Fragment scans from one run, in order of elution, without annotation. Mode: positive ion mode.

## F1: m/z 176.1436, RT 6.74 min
120.0809 [100] 176.1438 [38]

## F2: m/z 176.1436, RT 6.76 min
120.0809 [100] 176.1438 [40]

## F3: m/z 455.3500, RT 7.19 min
100.1122 [17] 101.1155 [9] 209.1653 [18] 210.1495 [9] 210.1689 [24]
211.1529 [13] 211.1718 [13] 212.1554 [8] 226.1918 [4] 227.1756 [2]
227.1956 [5] 228.1991 [3] 326.2844 [3] 327.2835 [6] 328.2876 [10]
337.2310 [5] 338.2354 [9] 437.3407 [12] 455.3507 [100]

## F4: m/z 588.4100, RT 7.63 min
429.6756 [100]

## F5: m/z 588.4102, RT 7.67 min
588.2938 [6] 588.3372 [12] 588.4319 [100] 588.5271 [3]

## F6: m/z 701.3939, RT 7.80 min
700.4029 [6] 701.2430 [7] 701.3019 [17] 701.4271 [100]

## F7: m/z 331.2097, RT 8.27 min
330.2438 [14] 331.2101 [100]

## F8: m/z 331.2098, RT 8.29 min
330.2066 [1] 330.2438 [12] 331.2100 [100]

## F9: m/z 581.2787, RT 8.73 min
581.1654 [5] 581.2081 [11] 581.2990 [100]

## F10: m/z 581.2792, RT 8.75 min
581.1638 [5] 581.2062 [10] 581.2979 [100]

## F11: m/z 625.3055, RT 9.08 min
62.0951 [46] 80.9666 [47] 114.0672 [96] 115.1218 [50] 117.9399 [57]
121.1547 [79] 135.0812 [81] 146.9468 [50] 195.8015 [48] 197.0969 [44]
217.0665 [56] 251.7463 [57] 277.1536 [54] 347.1337 [55] 368.9229 [58]
433.7007 [100]

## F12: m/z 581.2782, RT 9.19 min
581.1647 [6] 581.2105 [16] 581.3021 [100] 581.3934 [5]

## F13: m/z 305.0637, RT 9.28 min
119.0863 [8] 135.0810 [8] 145.1022 [9] 157.1023 [8] 161.0961 [13]
173.0975 [8] 185.0967 [16] 185.1337 [9] 187.1127 [8] 189.0922 [9]
199.1126 [14] 201.0918 [10] 201.1285 [11] 203.0708 [8] 203.1056 [12]
213.0905 [13] 213.1289 [16] 217.1229 [17] 221.1168 [14] 227.1078 [14]
227.1450 [8] 231.0999 [14] 231.1394 [12] 241.1212 [15] 245.1149 [23]
245.1526 [17] 259.1322 [24] 259.1714 [12] 260.1047 [14] 269.1564 [10]
273.0890 [16] 273.1223 [15] 287.1051 [11] 287.1321 [14] 287.1647 [20]
305.0665 [100]

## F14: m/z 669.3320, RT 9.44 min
111.0446 [100] 215.2249 [96]

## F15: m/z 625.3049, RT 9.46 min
625.1769 [6] 625.2293 [19] 625.3334 [100] 625.4318 [5]

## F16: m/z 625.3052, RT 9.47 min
625.1773 [6] 625.2251 [11] 625.3263 [100]

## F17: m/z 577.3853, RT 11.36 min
170.1542 [47] 419.3000 [3] 437.3014 [42] 461.3482 [7] 519.3632 [3]
526.6213 [3] 541.3803 [19] 559.3066 [11] 559.3931 [100]

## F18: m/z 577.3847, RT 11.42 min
170.1540 [48] 437.3000 [39] 461.3460 [7] 541.3831 [18] 559.3085 [10]
559.3931 [100]

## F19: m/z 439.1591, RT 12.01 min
69.0698 [11] 95.0496 [4] 95.0858 [3] 99.0080 [5] 105.0699 [3]
121.0652 [4] 131.0702 [3] 139.0006 [5] 139.0745 [3] 145.1018 [5]
149.0233 [33] 159.1178 [3] 161.0966 [4] 177.0554 [2] 185.0808 [9]
193.0497 [100] 207.0631 [21] 213.1274 [3] 215.1074 [2] 217.0861 [49]
225.0730 [16] 227.1080 [3] 229.0876 [3] 231.1024 [3] 235.0976 [6]
253.1089 [6] 255.0859 [46] 261.1115 [12] 279.1228 [17] 285.7983 [2]
323.0745 [40] 323.1489 [55] 343.1096 [3] 353.0885 [4] 362.8172 [2]
377.1288 [5]

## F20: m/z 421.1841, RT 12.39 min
69.0698 [5] 99.0082 [2] 119.0862 [2] 139.0739 [2] 143.0341 [3]
149.0236 [38] 150.0273 [2] 189.0551 [4] 189.1265 [1] 193.0499 [70]
194.0534 [7] 207.0650 [6] 217.0863 [19] 218.0899 [2] 237.0746 [3]
247.0964 [2] 255.0851 [3] 255.1572 [2] 261.1129 [12] 262.1165 [1]
279.1257 [2] 281.1028 [3] 305.0647 [53] 305.1010 [66] 306.0678 [7]
306.1040 [9] 379.1053 [2] 421.1891 [100]

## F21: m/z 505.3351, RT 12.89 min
505.2442 [6] 505.2777 [11] 505.3519 [100] 505.4282 [3]

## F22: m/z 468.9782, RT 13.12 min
169.0135 [29] 170.0172 [2] 174.0679 [68] 175.0754 [21] 176.0791 [2]
186.0162 [11] 187.0234 [2] 208.0374 [1] 209.0445 [2] 296.0686 [2]
300.9723 [5] 324.0634 [3] 325.0703 [2] 326.9520 [6] 327.0505 [2]
341.0657 [2] 342.0733 [2] 468.9787 [100]

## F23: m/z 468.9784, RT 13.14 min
169.0137 [31] 170.0169 [2] 174.0680 [68] 175.0756 [22] 176.0791 [2]
186.0163 [11] 187.0242 [2] 208.0368 [1] 209.0445 [2] 233.0445 [1]
296.0688 [1] 300.9729 [5] 324.0636 [3] 325.0705 [2] 326.9522 [6]
327.0506 [3] 341.0658 [2] 342.0736 [3] 468.9791 [100]

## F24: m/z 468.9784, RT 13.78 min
101.0599 [1] 149.0236 [1] 161.0599 [1] 169.0134 [25] 174.0677 [50]
175.0757 [16] 186.0161 [9] 193.0496 [2] 208.0377 [1] 209.0447 [2]
296.0701 [1] 300.9719 [4] 324.0627 [3] 325.0732 [1] 326.9514 [6]
327.0490 [2] 341.0655 [3] 342.0727 [2] 468.9784 [100]

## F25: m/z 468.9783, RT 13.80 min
149.0241 [1] 169.0133 [23] 174.0677 [47] 175.0755 [15] 186.0160 [10]
187.0237 [1] 193.0496 [1] 208.0367 [1] 209.0454 [1] 233.0441 [1]
296.0661 [1] 300.9715 [4] 324.0629 [3] 325.0695 [1] 326.9519 [5]
327.0501 [2] 341.0671 [2] 342.0754 [1] 468.9783 [100]

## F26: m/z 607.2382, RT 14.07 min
129.0524 [11] 149.0235 [33] 150.0275 [4] 189.0547 [9] 193.0497 [28]
194.0540 [5] 207.0657 [3] 227.0529 [100] 228.0555 [7] 255.0478 [13]
255.0854 [7] 281.1023 [11] 282.1082 [3] 295.1172 [8] 296.1251 [3]
305.0995 [8] 325.0920 [3] 325.1260 [55] 326.1311 [7] 341.0652 [9]
342.0735 [3] 353.1240 [3] 359.0816 [3] 375.0733 [3] 385.0922 [10]
386.1030 [3] 393.1156 [30] 394.1256 [5] 403.1737 [27] 404.1823 [3]
429.1183 [8] 430.1317 [4] 473.1565 [3] 474.1631 [3] 491.1689 [26]
492.1309 [3]

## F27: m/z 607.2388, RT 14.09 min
129.0526 [11] 149.0235 [25] 150.0273 [4] 189.0546 [7] 193.0498 [22]
194.0532 [3] 227.0530 [100] 228.0559 [6] 255.0478 [9] 255.0842 [7]
277.0691 [3] 281.1024 [6] 295.1185 [10] 296.1238 [3] 305.1009 [7]
325.1267 [57] 326.1330 [5] 341.0648 [9] 342.0718 [3] 353.1256 [3]
359.0816 [3] 375.0744 [3] 379.1067 [3] 385.0901 [7] 386.1012 [3]
393.1160 [43] 394.1241 [4] 403.1740 [20] 404.1832 [3] 429.1255 [5]
430.1292 [4] 473.1569 [3] 491.1270 [18] 491.1760 [20] 492.1731 [3]
607.2416 [22]

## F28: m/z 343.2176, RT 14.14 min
158.0966 [1] 263.1541 [1] 287.1545 [1] 313.1701 [6] 314.1740 [2]
327.1859 [15] 328.1927 [16] 329.2003 [12] 341.2016 [1] 343.2134 [100]

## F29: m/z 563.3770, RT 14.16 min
184.0739 [100]

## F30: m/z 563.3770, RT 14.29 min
447.0992 [100]

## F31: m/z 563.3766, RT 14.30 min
563.2672 [6] 563.3089 [12] 563.3961 [100]

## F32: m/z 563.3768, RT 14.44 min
85.0661 [7] 85.9644 [8] 92.9307 [8] 96.9639 [8] 104.1066 [47]
105.1107 [7] 137.0970 [8] 149.0238 [30] 163.0403 [12] 184.0734 [100]
185.0785 [15] 193.0498 [35] 217.0880 [14] 221.1547 [14] 227.0542 [26]
357.0523 [7] 377.1280 [12] 385.1003 [12] 387.1233 [8] 403.3112 [8]

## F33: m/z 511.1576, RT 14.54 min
149.0226 [8] 159.1162 [5] 184.0737 [5] 193.0501 [6] 425.0894 [11]
492.3667 [7] 511.1579 [100]

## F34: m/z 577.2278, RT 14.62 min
59.0492 [2] 69.0700 [3] 129.0524 [9] 149.0236 [15] 193.0499 [8]
207.0656 [9] 217.0864 [10] 227.0531 [100] 228.0565 [8] 235.0972 [5]
255.0482 [6] 255.0857 [8] 257.0792 [16] 275.1290 [2] 323.1492 [11]
324.1574 [2] 325.1259 [9] 351.1811 [20] 352.1829 [3] 363.1420 [4]
373.0972 [2] 373.1625 [4] 391.1741 [3] 393.1174 [3] 461.0613 [3]
461.0903 [5] 461.1425 [58] 462.1468 [13] 489.1801 [3] 491.1663 [2]
505.3374 [6] 577.2296 [50]

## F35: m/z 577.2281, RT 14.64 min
129.0524 [10] 149.0238 [11] 193.0501 [5] 207.0661 [5] 217.0864 [7]
227.0531 [100] 228.0565 [7] 235.0969 [3] 255.0489 [5] 255.0856 [6]
257.0792 [12] 323.1494 [10] 325.1264 [12] 351.1808 [14] 352.1841 [3]
363.1401 [2] 373.1621 [4] 391.1733 [3] 393.1158 [4] 461.1428 [45]
462.1461 [9] 491.1178 [2] 505.3382 [3] 577.2304 [47]

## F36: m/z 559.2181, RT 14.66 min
69.0700 [6] 133.0289 [8] 149.0239 [100] 150.0272 [8] 175.0396 [5]
177.0554 [2] 189.0553 [5] 193.0503 [53] 194.0536 [5] 199.0761 [21]
200.0796 [3] 217.0867 [23] 218.0901 [3] 255.0874 [12] 261.1129 [9]
281.1030 [12] 341.0669 [32] 342.0703 [6] 359.0777 [13] 360.0797 [2]
385.0932 [33] 386.0965 [7] 429.1195 [24] 430.1233 [5] 473.1461 [7]

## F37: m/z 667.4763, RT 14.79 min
165.0521 [8] 170.8179 [4] 209.0790 [66] 210.0820 [5] 263.2848 [3]
281.9631 [6] 309.0765 [4] 329.8085 [4] 463.3766 [100] 464.3785 [24]
465.3619 [4] 489.4035 [7] 505.3920 [3] 509.3968 [7] 530.5385 [4]
532.6135 [4] 553.4100 [25] 554.4222 [6] 601.1979 [4] 613.4778 [6]
624.3080 [4] 631.4818 [12] 632.4858 [7] 649.3831 [11] 649.4910 [75]
650.4957 [28] 653.2661 [4]

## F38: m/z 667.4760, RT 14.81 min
165.0528 [14] 209.0790 [66] 463.3770 [100] 464.3780 [30] 489.4043 [7]
553.4261 [30] 631.4802 [9] 649.3820 [13] 649.4928 [72] 650.4988 [29]

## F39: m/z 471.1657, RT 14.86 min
69.0698 [6] 149.0236 [100] 150.0269 [7] 193.0500 [28] 194.0531 [3]
199.0757 [5] 217.0864 [28] 218.0899 [3] 261.1126 [7] 341.0663 [30]
342.0698 [5] 359.0769 [8] 385.0926 [6] 471.1648 [3]

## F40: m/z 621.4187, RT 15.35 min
52.9023 [37] 82.9842 [38] 110.0311 [35] 118.1001 [36] 135.0811 [42]
149.0237 [100] 184.0739 [43] 193.0510 [66] 346.6846 [37] 405.4392 [39]
520.1122 [44]

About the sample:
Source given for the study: environmental samples
MS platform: Q Exactive
Preparation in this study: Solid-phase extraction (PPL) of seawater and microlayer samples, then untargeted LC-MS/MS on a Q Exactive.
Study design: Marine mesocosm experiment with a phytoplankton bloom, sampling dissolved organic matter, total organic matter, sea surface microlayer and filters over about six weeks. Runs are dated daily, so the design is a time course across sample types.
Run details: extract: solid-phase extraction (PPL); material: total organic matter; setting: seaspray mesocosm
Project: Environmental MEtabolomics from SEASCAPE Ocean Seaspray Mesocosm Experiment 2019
